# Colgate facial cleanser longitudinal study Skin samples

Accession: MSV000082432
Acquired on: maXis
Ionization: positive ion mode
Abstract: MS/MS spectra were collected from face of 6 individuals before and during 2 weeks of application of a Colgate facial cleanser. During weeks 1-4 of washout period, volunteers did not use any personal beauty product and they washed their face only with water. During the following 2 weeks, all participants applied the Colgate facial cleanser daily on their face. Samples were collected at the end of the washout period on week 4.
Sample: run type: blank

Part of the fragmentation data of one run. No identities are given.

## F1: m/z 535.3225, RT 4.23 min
```
143.1092	66,
163.0728	70,
217.0893	70,
233.1127	68,
255.1012	77,
294.1673	76,
310.1247	67,
344.1894	78,
355.1069	110,
396.2908	67,
461.1544	85,
477.2750	76,
515.2750	103,
517.3131	99,
533.1541	67,
533.3035	674,
533.3485	68,
535.3241	999
```

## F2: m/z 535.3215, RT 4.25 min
```
97.0665	70,
165.0881	48,
179.0708	48,
210.0890	47,
251.1254	54,
253.1228	48,
267.1580	59,
281.1730	61,
365.1491	48,
398.1071	46,
414.1272	52,
419.2432	70,
451.2178	51,
459.2729	52,
517.3278	81,
533.2728	301,
533.3016	222,
535.3246	999
```

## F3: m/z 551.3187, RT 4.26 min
```
161.0953	187,
172.1275	135,
184.0748	421,
239.1519	130,
251.1273	253,
265.1456	170,
283.0880	125,
293.1655	162,
296.1680	142,
335.2003	150,
339.1245	143,
349.1925	132,
351.2263	185,
533.3112	170,
549.2526	235,
549.3038	434,
549.3463	348,
551.3160	999
```

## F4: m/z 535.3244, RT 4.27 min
```
99.0788	63,
193.1214	90,
209.0872	73,
231.1365	66,
249.1475	114,
251.1208	106,
270.1337	69,
277.0764	67,
323.0818	64,
326.2033	65,
335.1837	113,
376.1870	71,
475.2670	75,
476.2794	81,
519.3337	81,
533.2756	269,
533.3068	427,
535.3173	999
```

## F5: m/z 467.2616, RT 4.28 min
```
111.0855	223,
125.0192	250,
137.0612	232,
177.0615	257,
183.1054	272,
207.1373	223,
209.1525	319,
249.1031	266,
251.1241	309,
261.1057	300,
263.0923	232,
293.1465	306,
325.1739	226,
351.1816	269,
352.1844	223,
465.2451	999,
465.2808	501,
467.2636	832
```

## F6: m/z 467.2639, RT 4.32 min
```
109.0726	165,
151.0434	191,
165.0832	165,
167.1151	150,
207.0995	205,
251.1286	189,
283.1621	138,
305.1748	160,
351.2093	170,
371.2665	148,
405.2299	183,
429.2785	231,
431.2371	373,
464.3073	189,
465.1989	433,
465.2459	461,
465.2870	165,
467.2610	999
```

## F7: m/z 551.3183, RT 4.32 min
```
95.0493	135,
104.1054	274,
125.0582	141,
125.1019	130,
136.0879	150,
177.0547	162,
184.0746	231,
193.1327	170,
227.1682	140,
309.1671	153,
335.1785	129,
381.2271	143,
433.2087	122,
531.3308	123,
548.2853	164,
548.3588	115,
549.3008	369,
551.3199	999
```

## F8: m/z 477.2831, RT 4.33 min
```
99.0799	116,
111.0806	142,
177.0885	108,
183.1093	188,
189.1148	111,
245.1425	219,
253.0874	255,
266.1492	115,
295.2170	142,
425.3190	142,
441.2732	117,
443.2623	122,
458.2262	120,
459.2636	255,
460.2145	105,
461.2885	113,
475.2686	716,
477.2852	999
```

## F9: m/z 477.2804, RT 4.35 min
```
95.0842	213,
96.0515	234,
99.0432	284,
159.0793	202,
181.0929	268,
211.1367	276,
213.1346	210,
227.1210	191,
238.1395	194,
279.1384	231,
335.1811	300,
417.1317	258,
417.2269	199,
443.2697	367,
457.3560	199,
459.2732	314,
475.2297	630,
475.2670	999
```

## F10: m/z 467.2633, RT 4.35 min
```
99.0443	323,
105.0731	119,
123.0426	125,
143.1081	127,
149.0947	147,
169.1217	194,
181.0933	115,
217.1153	118,
233.1606	204,
267.1546	159,
305.1525	122,
323.1395	133,
352.2243	114,
393.1817	121,
405.2182	117,
464.2864	134,
465.2435	999,
467.2678	529
```

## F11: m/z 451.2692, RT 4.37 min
```
137.0626	251,
164.0699	180,
183.1028	175,
204.1401	146,
211.1510	223,
212.1019	132,
245.1527	142,
248.0019	155,
250.1590	203,
251.0683	187,
275.1628	144,
295.1660	192,
415.2288	196,
431.2472	153,
433.2704	178,
449.2177	144,
449.2543	746,
451.2701	999
```

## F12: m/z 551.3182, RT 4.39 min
```
97.0634	222,
165.0883	267,
185.0817	178,
191.0726	172,
249.1430	174,
267.1240	180,
325.1690	187,
337.1017	174,
349.1707	167,
359.1592	184,
389.2058	174,
409.2140	169,
421.2657	195,
535.3281	165,
548.2976	222,
549.3044	925,
549.3605	254,
551.3136	999
```

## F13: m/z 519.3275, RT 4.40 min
```
160.0588	73,
167.0700	74,
249.1455	78,
251.1342	86,
261.1212	76,
295.1617	69,
315.1561	76,
321.1658	94,
363.2246	69,
375.2162	80,
377.1829	94,
407.1370	73,
481.3477	71,
501.3437	152,
503.3342	101,
517.2761	235,
517.3007	223,
519.3323	999
```

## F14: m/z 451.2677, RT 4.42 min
```
159.1131	184,
162.0699	140,
165.0899	198,
177.0910	134,
183.1010	203,
191.1031	191,
193.1195	235,
220.1407	168,
225.1205	136,
227.1327	171,
249.1485	401,
267.1658	187,
303.0901	143,
310.1744	182,
431.3019	184,
434.2625	184,
449.2474	999,
451.2651	895
```

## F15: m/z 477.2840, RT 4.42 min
```
124.0872	116,
161.1374	93,
177.0569	139,
189.1202	96,
194.1541	81,
226.0885	90,
248.1124	91,
265.1523	91,
267.1112	87,
287.1562	99,
289.1435	88,
301.1893	95,
443.2960	119,
457.2596	86,
458.2424	102,
475.2262	91,
475.2725	379,
477.2780	999
```

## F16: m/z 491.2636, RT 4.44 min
```
93.0686	215,
125.0978	221,
163.1221	152,
167.0709	187,
189.1113	221,
221.1145	169,
227.1226	231,
251.1258	284,
251.1693	213,
261.1410	201,
283.1522	357,
335.1816	221,
336.1922	242,
361.1909	175,
431.2392	150,
473.2657	317,
489.2813	256,
491.2610	999
```

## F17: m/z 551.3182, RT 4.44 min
```
151.0717	237,
165.0989	194,
170.0872	186,
225.1150	278,
325.1635	179,
333.1664	186,
335.1784	333,
349.1992	243,
351.2170	230,
359.1587	331,
373.2384	179,
463.2859	190,
519.3085	175,
531.2926	173,
548.3522	288,
549.3177	999,
549.3808	357,
551.3209	903
```

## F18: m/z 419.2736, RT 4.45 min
```
86.0606	156,
97.1008	203,
135.0845	163,
162.1359	154,
167.0758	215,
191.0690	303,
192.0809	160,
195.1383	210,
211.0914	154,
211.1463	192,
227.1391	170,
283.1897	181,
333.2171	183,
359.2135	176,
365.1953	235,
385.2175	188,
417.2632	353,
419.2735	999
```

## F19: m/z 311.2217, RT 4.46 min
```
93.0713	459,
99.0421	602,
99.0821	325,
107.0832	411,
113.0968	296,
123.0393	339,
149.0932	325,
163.0750	306,
173.1152	473,
189.1263	430,
213.1099	349,
251.1149	459,
276.1994	382,
291.2713	320,
293.2144	535,
294.2149	856,
295.2249	999,
309.1163	320
```

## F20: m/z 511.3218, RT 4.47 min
```
101.0599	283,
111.0804	425,
119.0875	330,
121.1002	326,
159.1181	570,
165.0928	385,
239.1645	283,
241.1453	311,
265.1424	291,
267.1657	374,
295.1975	311,
491.2888	303,
491.3346	429,
493.2562	362,
509.2848	999,
509.3271	460,
509.3803	322,
511.3236	299
```

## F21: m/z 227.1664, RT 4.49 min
```
81.0701	164,
124.0865	270,
124.1211	36,
133.1041	196,
149.0565	140,
151.1167	285,
152.1173	166,
167.1063	223,
168.1166	178,
183.1801	259,
208.1050	125,
209.1526	999,
211.0923	140,
211.1164	116,
227.1677	443
```

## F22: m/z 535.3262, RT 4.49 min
```
153.0922	44,
165.0899	62,
177.1297	53,
229.0804	45,
235.1347	58,
261.0374	47,
261.1094	60,
267.1633	55,
274.1099	48,
275.1688	48,
277.1395	53,
291.1565	58,
401.2473	48,
419.2408	49,
519.3309	62,
532.3504	67,
533.3046	288,
535.3215	999
```

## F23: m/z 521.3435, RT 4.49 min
```
172.0982	61,
209.1295	61,
231.1477	59,
249.1781	62,
251.1675	79,
290.1404	75,
293.1805	65,
303.1208	63,
305.1425	58,
321.2065	63,
328.2243	58,
336.2201	58,
339.9409	56,
371.2141	84,
501.2662	71,
503.3357	84,
519.3249	384,
521.3428	999
```

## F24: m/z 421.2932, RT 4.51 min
```
127.0750	54,
145.0988	64,
167.1377	49,
173.0871	53,
193.1599	46,
212.0849	44,
225.0805	51,
228.1521	70,
250.1487	45,
267.1631	48,
307.0984	47,
385.1689	47,
401.2277	54,
403.2750	85,
405.2190	57,
419.2462	207,
419.2812	289,
421.2919	999
```

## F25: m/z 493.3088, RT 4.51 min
```
99.0807	236,
149.0937	221,
161.1011	218,
192.1493	224,
205.1250	284,
235.0969	227,
251.1618	242,
263.1340	221,
265.1006	254,
267.1601	479,
333.1701	236,
340.2418	239,
455.2690	320,
455.3029	290,
473.2912	287,
491.2246	452,
491.2942	999,
493.3134	676
```

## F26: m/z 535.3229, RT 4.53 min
```
105.0711	68,
143.0991	75,
145.0680	67,
171.1039	93,
227.1242	64,
243.1584	64,
266.1405	97,
333.2087	88,
365.1788	72,
404.2153	72,
415.2233	97,
476.2719	73,
517.3109	79,
518.2931	89,
532.3106	104,
533.2580	115,
533.3095	390,
535.3287	999
```

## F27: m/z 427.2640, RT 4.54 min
```
99.0464	304,
111.0405	322,
135.0793	322,
175.1174	309,
201.1122	400,
209.1190	400,
221.1517	456,
249.1596	309,
263.1877	309,
265.1488	354,
293.2081	571,
386.2028	309,
395.2808	999,
407.2731	488,
409.2582	387,
410.2807	447,
411.2741	585,
425.2533	304
```

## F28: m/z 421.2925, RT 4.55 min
```
109.0638	44,
129.0543	43,
149.0216	50,
171.0985	52,
171.1195	50,
183.1062	86,
201.9126	57,
236.1348	48,
267.1635	56,
308.2203	42,
363.2259	43,
364.1530	42,
403.2858	86,
404.2954	46,
419.2088	51,
419.2524	293,
419.2773	258,
421.2921	999
```

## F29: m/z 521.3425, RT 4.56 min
```
109.0308	55,
133.0998	50,
137.1013	85,
159.0804	63,
167.1064	76,
235.1244	63,
249.1476	53,
272.1745	52,
286.1463	54,
311.1331	55,
319.1432	69,
321.2078	56,
331.2354	64,
349.1982	88,
405.2576	52,
419.2796	57,
519.3101	334,
521.3481	999
```

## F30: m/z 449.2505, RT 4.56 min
```
97.0994	187,
143.1124	205,
167.0654	183,
208.1096	196,
209.1195	185,
227.1302	163,
233.1200	280,
249.1363	178,
250.1393	189,
251.1236	152,
275.1583	158,
391.2122	180,
406.2663	154,
415.2427	165,
429.2453	235,
447.2408	904,
447.2779	559,
449.2509	999
```
